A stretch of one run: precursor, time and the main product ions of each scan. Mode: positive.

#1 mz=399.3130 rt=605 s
105.0349; 5
117.9622; 10
133.9754; 9
399.3129; 100

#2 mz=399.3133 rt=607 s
115.9642; 11
117.9619; 7
133.9759; 6
397.2952; 5
399.3109; 100

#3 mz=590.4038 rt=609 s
174.0751; 4
203.0927; 3
232.1140; 2
249.0668; 3
365.1538; 2
389.2528; 3
447.2938; 3
590.4012; 100

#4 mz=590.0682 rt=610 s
155.0837; 2
174.0754; 3
175.0706; 4
203.0939; 2
232.1132; 2
249.0647; 2
261.1401; 3
423.1978; 2
481.2429; 2
505.3585; 2
590.0701; 100

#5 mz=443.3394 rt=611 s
441.3320; 12
443.3369; 100

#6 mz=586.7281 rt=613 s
117.0922; 40
155.0827; 40
204.0940; 33
209.0358; 25
232.1189; 100
233.1161; 25
249.0683; 42
261.1397; 61
313.2034; 38
352.2295; 38
371.2434; 32
380.2534; 49
389.2592; 52
409.2699; 50
409.7719; 34
410.2253; 24
410.2685; 24
438.2903; 34
438.7955; 42
439.2967; 24
447.2985; 76
448.3030; 27
467.8132; 46
496.3390; 27
505.3457; 43
506.3378; 26
558.0201; 92
559.0139; 38

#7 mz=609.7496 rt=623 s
115.0759; 1
117.0918; 2
174.0752; 2
175.0718; 2
203.0963; 2
204.0947; 2
232.1217; 1
233.1160; 1
249.0676; 1
307.1064; 1
380.2552; 1
389.2590; 2
409.2662; 1
409.7690; 1
438.2928; 2
447.2985; 2
467.3065; 1
481.2361; 1
505.3393; 2
539.2811; 1
541.2722; 1
563.3813; 2
609.7510; 100

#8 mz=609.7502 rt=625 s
157.1052; 1
174.0744; 1
175.0705; 1
175.1355; 1
204.0925; 1
209.0336; 1
232.1204; 2
249.0660; 2
251.0623; 1
262.1425; 1
307.1107; 1
331.2106; 1
365.1397; 1
389.2534; 2
409.2805; 1
423.1933; 1
438.2935; 1
438.7945; 2
447.2898; 1
448.2949; 1
505.3354; 3
563.3800; 1
609.7509; 100

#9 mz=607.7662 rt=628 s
115.0780; 53
117.0915; 69
155.0804; 68
157.1077; 36
174.0747; 81
175.1352; 70
203.0915; 65
232.1189; 100
233.1134; 43
249.0665; 43
261.1359; 54
351.2303; 34
389.2545; 40
409.2739; 47
438.2850; 65
447.2932; 45
496.3301; 35
505.3425; 41
563.3729; 54
605.4341; 46

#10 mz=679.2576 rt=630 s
290.8759; 5
337.1077; 44
338.1092; 9
365.1394; 100
366.1431; 25
677.4143; 4

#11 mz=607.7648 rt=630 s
157.1053; 64
157.1264; 53
174.0755; 83
203.0958; 90
204.0937; 73
232.1147; 100
233.1158; 51
249.0691; 48
261.1390; 51
365.1471; 51
438.7945; 46
447.2998; 58
487.8372; 42
505.3335; 70
539.2808; 46
563.3835; 48
605.3879; 52

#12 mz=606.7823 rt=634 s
87.0425; 24
99.0802; 32
117.0934; 95
157.1257; 28
175.1355; 100
233.1718; 25
309.2285; 27

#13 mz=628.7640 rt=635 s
117.0950; 2
174.0699; 1
209.0356; 2
232.1181; 3
262.1279; 1
286.8868; 3
307.1086; 1
380.2482; 1
389.2645; 1
409.2769; 2
438.2927; 1
447.2970; 3
467.3049; 1
505.3171; 1
574.3928; 1
621.4318; 1
625.0455; 1
626.0548; 1
628.7617; 100

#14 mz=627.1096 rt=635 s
155.0797; 4
174.0734; 4
389.2545; 3
447.2982; 5
542.0152; 8
560.0281; 4
563.3807; 3
623.0330; 9
624.0381; 100
624.3826; 5
625.0399; 14

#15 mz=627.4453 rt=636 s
99.0819; 4
115.0759; 4
117.0913; 5
174.0738; 5
175.1382; 3
203.0940; 6
232.1139; 8
351.2295; 3
380.2525; 3
389.2566; 6
395.9801; 4
438.2944; 8
447.2934; 8
479.9888; 3
496.8239; 3
539.2786; 4
541.0117; 4
542.0187; 8
563.3819; 8
623.0409; 3
623.9373; 4
624.0392; 100
624.3763; 6
625.0428; 21

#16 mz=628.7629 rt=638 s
117.0942; 2
155.0806; 1
157.1221; 1
174.0762; 3
175.0733; 2
186.1273; 1
203.0869; 1
232.1140; 2
249.0611; 1
286.8849; 1
290.1543; 1
331.2100; 1
351.2273; 1
371.2343; 1
380.2503; 2
389.2532; 2
409.2670; 1
438.2894; 1
438.7886; 1
447.2978; 1
467.3145; 1
496.3311; 1
505.3370; 2
506.3454; 1
563.3875; 2
621.4280; 2
622.4274; 1
628.7632; 100

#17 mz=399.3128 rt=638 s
115.9649; 16
116.9696; 6
399.3100; 100

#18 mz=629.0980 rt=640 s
117.0917; 2
174.0702; 1
175.0751; 1
175.1317; 1
203.0969; 2
233.1202; 1
234.1131; 1
261.1357; 1
331.2059; 1
380.2481; 1
380.7505; 1
389.2587; 2
409.2766; 2
409.7688; 1
438.2906; 2
438.8011; 1
447.2936; 1
448.3064; 1
467.3134; 1
467.8144; 1
496.3344; 2
505.3440; 2
525.3545; 1
561.3702; 1
563.3762; 3
621.4191; 3
622.4271; 1
629.0977; 100

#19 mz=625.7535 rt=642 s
393.9744; 4
455.9920; 3
475.9977; 4
477.9941; 6
540.0094; 13
541.0120; 7
558.0211; 6
559.0238; 3
622.0324; 92
623.0357; 100
624.0380; 17

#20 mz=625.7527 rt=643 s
393.9756; 4
413.9799; 4
415.9769; 3
455.9908; 4
475.9970; 4
477.9922; 8
478.9930; 3
540.0092; 15
541.0136; 9
558.0185; 6
559.0210; 3
622.0327; 96
623.0350; 100
624.0378; 18

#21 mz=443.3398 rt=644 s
399.2397; 7
441.3247; 5
443.3386; 100

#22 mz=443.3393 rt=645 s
389.1703; 5
399.2336; 4
441.3151; 6
443.3382; 100

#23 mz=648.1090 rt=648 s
117.0921; 2
157.1063; 2
174.0758; 2
203.0916; 2
232.1185; 2
273.1904; 2
337.1093; 32
338.1173; 8
351.2380; 2
380.2484; 2
389.2554; 3
409.2705; 2
437.2856; 3
438.2921; 6
438.7891; 2
447.2950; 5
448.2953; 3
467.3051; 2
496.3252; 2
505.3371; 2
525.8611; 1
563.3789; 2
621.4224; 2
648.1082; 100

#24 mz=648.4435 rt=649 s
115.0797; 1
117.0927; 2
157.1045; 2
174.0732; 1
175.1378; 1
186.1266; 1
261.1375; 1
313.1977; 1
329.1956; 1
337.1073; 27
338.1077; 4
380.2478; 3
389.2532; 2
409.7748; 2
429.2792; 1
438.7932; 2
447.2946; 4
448.2946; 1
467.3164; 3
496.3359; 1
496.8285; 2
503.3247; 1
505.3433; 2
554.3719; 2
563.3809; 2
621.4251; 3
622.4300; 1
648.4446; 100

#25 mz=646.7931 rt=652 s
81.0324; 16
115.0760; 15
117.0937; 39
174.0756; 25
175.1328; 22
203.0940; 22
232.1123; 24
233.1736; 17
261.1361; 18
313.2002; 21
337.1081; 100
351.2263; 24
371.2460; 17
380.2505; 15
389.2514; 24
409.2684; 41
409.7694; 23
438.2831; 18
438.7969; 14
447.2966; 48
467.3123; 29
496.3323; 43
496.8298; 26
505.3362; 44
525.3512; 18
525.8566; 22
563.3789; 42
621.4226; 42

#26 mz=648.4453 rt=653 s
99.0826; 1
117.0928; 1
186.1268; 1
203.0953; 1
215.1463; 1
313.1968; 1
337.1094; 9
338.1139; 1
351.2277; 1
371.2414; 1
380.2487; 2
389.2534; 2
400.2654; 1
409.2713; 2
409.7766; 1
429.2876; 1
438.2917; 2
447.2940; 3
467.3089; 2
467.8137; 1
496.3358; 1
496.8356; 1
505.3402; 3
554.3719; 1
554.8837; 1
563.3755; 3
621.4228; 2
648.4454; 100

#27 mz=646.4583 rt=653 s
117.0928; 32
157.1076; 20
174.0754; 59
186.1266; 24
203.0952; 25
261.1321; 22
313.1995; 21
337.1065; 100
351.2246; 25
371.2500; 25
380.2464; 41
380.7505; 29
389.2579; 74
409.2719; 69
409.7699; 38
438.2929; 67
438.7944; 42
447.2944; 70
467.3148; 60
467.8102; 24
487.3268; 22
496.3320; 56
505.3374; 68
525.3533; 43
563.3829; 65
597.3227; 19
621.4233; 60
622.4265; 30

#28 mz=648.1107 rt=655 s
186.1260; 1
203.0968; 1
204.0953; 1
262.1377; 1
313.2015; 1
331.2119; 1
337.1082; 9
338.1131; 1
351.2261; 1
371.2442; 1
380.2517; 2
380.7559; 1
389.2534; 3
409.2691; 3
409.7691; 1
438.2915; 2
438.7974; 1
447.2986; 3
467.3161; 2
467.8167; 1
487.3298; 1
496.3325; 2
496.8324; 1
505.3396; 3
525.3571; 1
563.3760; 2
621.4216; 3
648.1114; 100

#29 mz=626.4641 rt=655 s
478.9920; 3
541.0139; 10
559.0234; 4
622.0335; 4
623.0358; 100
624.0377; 25

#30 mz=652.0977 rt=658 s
337.1077; 42
338.1121; 7
648.1075; 8
648.4425; 80
648.7792; 100
649.1140; 57
649.4496; 19
649.7802; 5

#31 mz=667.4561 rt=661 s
115.0757; 3
117.0915; 3
380.2505; 3
389.2509; 4
409.2715; 3
429.2848; 3
438.2861; 3
447.2939; 3
487.3336; 3
496.3390; 2
525.8515; 3
583.3961; 3
621.4131; 3
664.4736; 3
667.4548; 100

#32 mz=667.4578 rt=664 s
157.1230; 1
186.1294; 2
203.0975; 2
255.1579; 1
261.1346; 1
313.1989; 2
342.2186; 2
351.2302; 2
380.2495; 5
389.2553; 2
400.2658; 1
409.2670; 5
409.7683; 1
438.2913; 3
438.7885; 3
439.2926; 2
447.2953; 4
467.3106; 4
468.3109; 1
496.3290; 3
497.3565; 1
505.3422; 2
554.3740; 2
563.3786; 4
612.4092; 1
621.4212; 3
664.4725; 1
667.4579; 100

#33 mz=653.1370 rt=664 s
108.0878; 14
115.0764; 10
117.0929; 11
137.1104; 7
157.1271; 5
166.1287; 5
175.1376; 10
337.1072; 100
338.1112; 36
389.2532; 6
447.2986; 4
448.2974; 5
561.3521; 5
563.3778; 7
621.4160; 8
649.4482; 6
649.7878; 6

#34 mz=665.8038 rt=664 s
117.0919; 30
174.0726; 48
175.1364; 53
186.1260; 25
215.1531; 27
233.1140; 31
233.1784; 35
273.1884; 26
342.2240; 53
380.2521; 64
389.2535; 93
409.2684; 70
429.2872; 32
438.2898; 81
447.2899; 62
448.3012; 33
467.3149; 100
467.8145; 31
496.3174; 59
505.3400; 91
506.3502; 28
525.8507; 27
554.3579; 27
563.3764; 90
564.3865; 25
583.3917; 37
621.4185; 74
663.4630; 80

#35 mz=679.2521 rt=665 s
288.8840; 5
337.1073; 40
338.1100; 9
365.0807; 4
365.1384; 100
366.1427; 25
367.1446; 4
677.4127; 6

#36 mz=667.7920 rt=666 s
117.0932; 1
175.1353; 2
186.1317; 1
203.0939; 1
232.1157; 1
233.1777; 1
371.2453; 2
380.2498; 2
389.2536; 3
409.2696; 3
429.2865; 1
438.2838; 3
438.7978; 2
447.2929; 3
467.3066; 2
496.3383; 2
496.8272; 1
505.3374; 3
506.3452; 1
525.3526; 1
545.3682; 1
554.3784; 1
563.3801; 2
583.4052; 1
612.4127; 1
621.4167; 2
622.4178; 1
667.7916; 100

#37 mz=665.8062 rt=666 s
117.0912; 37
155.0815; 41
174.0737; 38
175.1359; 43
186.1259; 42
203.0958; 43
233.1796; 35
261.1295; 36
313.2010; 75
351.2261; 36
380.2494; 100
380.7503; 60
389.2542; 77
409.2669; 80
409.7729; 63
429.2928; 38
438.2877; 76
438.7934; 42
447.2986; 91
467.3120; 59
467.8153; 53
496.3332; 57
505.3396; 81
525.3502; 47
563.3765; 58
583.3954; 37
621.4201; 65
663.4636; 37

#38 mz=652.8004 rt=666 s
87.0476; 7
99.0806; 6
108.0875; 14
115.0757; 10
117.0924; 16
137.1099; 6
157.0876; 3
157.1291; 4
166.1317; 6
175.1329; 8
186.1283; 4
233.1770; 10
313.2003; 6
331.2193; 4
337.1089; 100
338.1126; 20
371.2409; 4
389.2606; 5
447.2938; 12
487.3297; 8
505.3406; 9
563.3818; 8
621.4209; 6
649.1066; 6
649.4466; 9

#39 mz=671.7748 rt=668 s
286.8849; 5
667.7900; 14
668.1263; 100
668.4598; 77
668.7947; 40
669.1306; 12
669.4675; 6

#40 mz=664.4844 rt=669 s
117.0920; 52
174.0739; 31
175.1357; 37
313.2035; 39
351.2283; 23
371.2439; 28
380.2508; 43
389.2532; 75
409.2717; 38
409.7704; 35
438.2911; 71
438.7932; 47
439.2932; 22
447.2957; 100
467.3114; 60
467.8086; 35
468.3126; 23
496.3351; 69
496.8376; 29
505.3372; 69
506.3416; 23
525.3533; 27
525.8448; 27
526.3660; 22
554.3729; 36
563.3829; 60
621.4228; 62
622.4235; 28

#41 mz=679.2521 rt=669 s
270.8680; 3
288.8846; 7
337.1079; 45
338.1107; 10
365.1382; 100
366.1429; 16
367.1491; 3
389.2529; 3
677.4175; 8

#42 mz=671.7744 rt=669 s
286.8889; 5
563.3884; 3
667.4484; 3
667.7938; 12
668.1246; 100
668.3892; 4
668.4622; 81
668.7935; 44
669.1249; 10
669.4631; 4

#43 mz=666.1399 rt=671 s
117.0937; 34
186.1247; 24
233.1786; 29
313.1982; 31
331.2130; 23
351.2271; 23
371.2437; 25
380.2489; 53
389.2552; 60
409.2699; 54
409.7704; 33
438.2912; 100
438.7936; 22
447.2961; 74
448.3000; 22
467.3139; 54
467.8123; 26
487.3279; 24
496.3335; 64
496.8360; 31
505.3358; 62
525.3513; 48
525.8540; 30
554.3730; 35
563.3793; 72
564.3829; 24
583.3892; 22
621.4202; 55

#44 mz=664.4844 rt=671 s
117.0917; 34
157.1107; 27
175.1339; 28
313.2033; 43
322.2077; 21
331.2129; 22
342.2181; 21
351.2340; 24
371.2444; 21
380.2445; 53
380.7499; 21
389.2535; 49
409.2673; 60
409.7750; 34
438.2899; 75
438.7923; 27
447.2971; 100
467.3098; 77
467.8154; 38
496.3283; 41
496.8320; 37
505.3394; 61
525.3544; 42
554.3718; 25
563.3824; 50
612.4158; 27
621.4210; 60
622.4153; 27

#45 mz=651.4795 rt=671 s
87.0473; 4
99.0816; 8
108.0878; 19
115.0773; 4
117.0923; 14
137.1114; 6
157.1243; 9
166.1317; 12
175.1357; 14
186.1281; 4
224.1713; 4
233.1800; 6
273.1887; 4
337.1082; 100
338.1151; 16
389.2530; 8
447.2925; 14
448.3109; 3
505.3368; 8
506.3445; 3
563.3791; 8
564.3870; 4
621.4255; 5
622.4103; 4
648.1146; 7
648.4395; 11
648.7739; 4
649.4515; 4

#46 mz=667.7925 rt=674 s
117.0939; 2
186.1250; 2
233.1756; 2
313.2044; 1
331.2149; 1
351.2231; 1
371.2433; 2
380.2491; 2
380.7492; 1
389.2525; 3
409.2685; 3
409.7707; 2
438.2878; 4
438.7900; 2
447.2935; 4
467.3117; 4
467.8137; 2
496.3315; 2
496.8364; 2
505.3377; 3
506.3394; 1
525.3513; 1
525.8576; 1
554.3723; 1
563.3820; 3
564.3792; 1
621.4199; 3
667.7914; 100

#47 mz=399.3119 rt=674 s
115.9670; 7
116.9743; 3
117.9606; 4
324.6530; 5
331.9538; 4
352.6819; 11
353.1839; 5
397.2979; 7
399.3120; 100

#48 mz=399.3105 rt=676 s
115.9660; 12
116.9735; 4
133.9736; 4
163.0764; 5
191.1515; 4
264.1026; 4
324.6507; 5
344.6635; 6
352.6812; 23
353.1852; 8
397.2927; 5
399.3127; 100

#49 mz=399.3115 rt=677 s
105.0357; 5
115.9660; 10
116.9729; 7
324.6507; 5
352.6836; 12
353.1857; 5
397.2950; 10
399.3112; 100

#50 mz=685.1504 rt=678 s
175.1368; 51
232.1180; 45
337.0980; 83
371.2408; 44
380.2405; 59
389.2525; 51
409.2642; 82
438.2916; 100
447.2994; 60
467.3085; 51
621.4330; 49
679.4767; 59

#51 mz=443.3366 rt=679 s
259.0398; 4
352.6800; 22
353.1844; 9
353.6857; 6
399.2408; 5
441.3330; 8
443.3394; 100

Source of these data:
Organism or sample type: Homo sapiens
Acquired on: maXis
Preparation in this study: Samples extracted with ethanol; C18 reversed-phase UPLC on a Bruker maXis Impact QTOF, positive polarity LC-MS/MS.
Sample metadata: method: C18 RP-UPLC maXis Impact positive mode; material: skin swab; clinical group: healthy late preterm infant
Keywords: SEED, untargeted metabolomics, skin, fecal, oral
